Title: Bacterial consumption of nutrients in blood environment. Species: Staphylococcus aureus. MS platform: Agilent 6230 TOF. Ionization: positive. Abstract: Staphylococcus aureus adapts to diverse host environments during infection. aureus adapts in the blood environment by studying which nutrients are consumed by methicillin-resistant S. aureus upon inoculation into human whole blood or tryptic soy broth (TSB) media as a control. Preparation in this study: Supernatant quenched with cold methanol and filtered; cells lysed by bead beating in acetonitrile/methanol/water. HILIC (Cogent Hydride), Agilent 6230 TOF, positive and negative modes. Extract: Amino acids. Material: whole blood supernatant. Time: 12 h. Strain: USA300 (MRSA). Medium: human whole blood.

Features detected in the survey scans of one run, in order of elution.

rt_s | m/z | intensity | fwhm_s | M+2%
80 | 284.163 | 1.1e4 | 4 | -
80 | 712.391 | 1.0e4 | 28 | -
80 | 524.383 | 8.6e3 | 8 | -
81 | 364.190 | 4.1e4 | 5 | -
81 | 372.183 | 2.4e4 | 6 | -
81 | 559.519 | 2.3e4 | 21 | -
81 | 523.209 | 2.2e4 | 9 | -
81 | 501.221 | 2.1e4 | 6 | -
81 | 301.181 | 1.8e4 | 16 | -
81 | 406.332 | 1.6e4 | 24 | -
81 | 204.088 | 1.4e4 | 20 | -
81 | 451.192 | 1.3e4 | 5 | -
81 | 204.122 | 1.2e4 | 11 | -
81 | 556.277 | 9.3e3 | 5 | -
82 | 251.188 | 3.1e4 | 14 | -
82 | 389.253 | 2.6e4 | 4 | -
82 | 645.322 | 2.2e4 | 6 | -
82 | 303.172 | 2.1e4 | 10 | -
82 | 155.052 | 2.1e4 | 32 | -
82 | 148.063 | 1.9e4 | 5 | -
82 | 81.988 | 1.9e4 | 18 | -
82 | 218.105 | 1.7e4 | 14 | -
82 | 246.140 | 1.6e4 | 12 | -
82 | 140.082 | 1.6e4 | 8 | -
82 | 328.185 | 1.3e4 | 7 | -
82 | 302.165 | 1.1e4 | 5 | -
83 | 879.641 | 3.3e4 | 6 | -
83 | 319.169 | 1.5e4 | 5 | -
83 | 350.168 | 1.4e4 | 4 | -
83 | 193.150 | 1.3e4 | 18 | -
83 | 614.144 | 1.2e4 | 9 | -
83 | 270.187 | 1.1e4 | 7 | -
83 | 288.168 | 1.0e4 | 5 | -
83 | 259.192 | 9.0e3 | 6 | -
83 | 80.948 | 7.6e3 | 4 | -
84 | 252.176 | 3.6e4 | 15 | -
84 | 215.131 | 2.9e4 | 8 | -
84 | 181.143 | 1.9e4 | 16 | -
84 | 185.130 | 1.8e4 | 6 | -
84 | 558.293 | 1.3e4 | 5 | -
85 | 161.134 | 3.2e4 | 37 | -
85 | 149.120 | 3.1e4 | 35 | -
85 | 536.311 | 1.3e4 | 7 | -
85 | 516.417 | 7.8e3 | 5 | -
85 | 681.484 | 7.4e3 | 4 | -
86 | 71.050 | 2.2e4 | 36 | -
86 | 515.421 | 1.7e4 | 6 | -
86 | 314.176 | 1.6e4 | 17 | -
86 | 244.191 | 1.0e4 | 8 | -
87 | 269.104 | 3.8e4 | 12 | -
87 | 245.081 | 2.7e4 | 13 | -
87 | 90.060 | 2.4e4 | 28 | -
87 | 283.285 | 1.8e4 | 35 | -
87 | 53.003 | 1.6e4 | 34 | -
87 | 694.721 | 1.6e4 | 12 | -
87 | 565.572 | 1.5e4 | 23 | -
87 | 385.352 | 1.2e4 | 26 | -
87 | 518.350 | 1.1e4 | 9 | -
87 | 342.338 | 1.1e4 | 13 | -
87 | 92.071 | 1.1e4 | 5 | -
87 | 421.355 | 1.0e4 | 6 | -
87 | 560.522 | 1.0e4 | 9 | -
87 | 413.276 | 8.7e3 | 5 | -
87 | 546.410 | 7.0e3 | 6 | -
88 | 216.197 | 2.0e4 | 29 | -
88 | 458.383 | 1.8e4 | 25 | -
88 | 297.067 | 1.4e4 | 4 | -
88 | 259.187 | 1.3e4 | 6 | -
88 | 159.151 | 1.2e4 | 10 | -
88 | 256.176 | 1.1e4 | 5 | -
88 | 459.315 | 1.1e4 | 9 | -
88 | 300.141 | 1.1e4 | 4 | -
88 | 241.103 | 1.0e4 | 10 | -
88 | 415.296 | 8.4e3 | 8 | -
88 | 407.339 | 7.7e3 | 6 | -
89 | 538.342 | 3.9e4 | 9 | 34
89 | 134.082 | 3.6e4 | 5 | -
89 | 487.363 | 2.8e4 | 10 | -
89 | 531.391 | 2.4e4 | 16 | -
89 | 243.142 | 2.3e4 | 5 | -
89 | 218.156 | 1.6e4 | 12 | -
89 | 513.501 | 1.5e4 | 17 | -
89 | 517.368 | 1.4e4 | 15 | -
89 | 444.338 | 1.4e4 | 18 | -
89 | 385.293 | 1.3e4 | 8 | -
89 | 542.205 | 1.1e4 | 9 | -
90 | 473.349 | 1.4e4 | 18 | -
90 | 570.459 | 1.3e4 | 8 | -
90 | 561.400 | 1.3e4 | 4 | -
90 | 629.297 | 1.2e4 | 32 | -
90 | 128.107 | 1.1e4 | 5 | -
90 | 466.332 | 1.1e4 | 10 | -
90 | 344.220 | 7.4e3 | 9 | -
91 | 387.157 | 4.0e4 | 4 | -
91 | 389.255 | 3.0e4 | 5 | -
91 | 87.086 | 2.4e4 | 5 | -
91 | 298.348 | 2.4e4 | 6 | -
91 | 584.267 | 2.3e4 | 7 | -
91 | 270.318 | 2.1e4 | 12 | -
91 | 239.227 | 1.9e4 | 16 | -
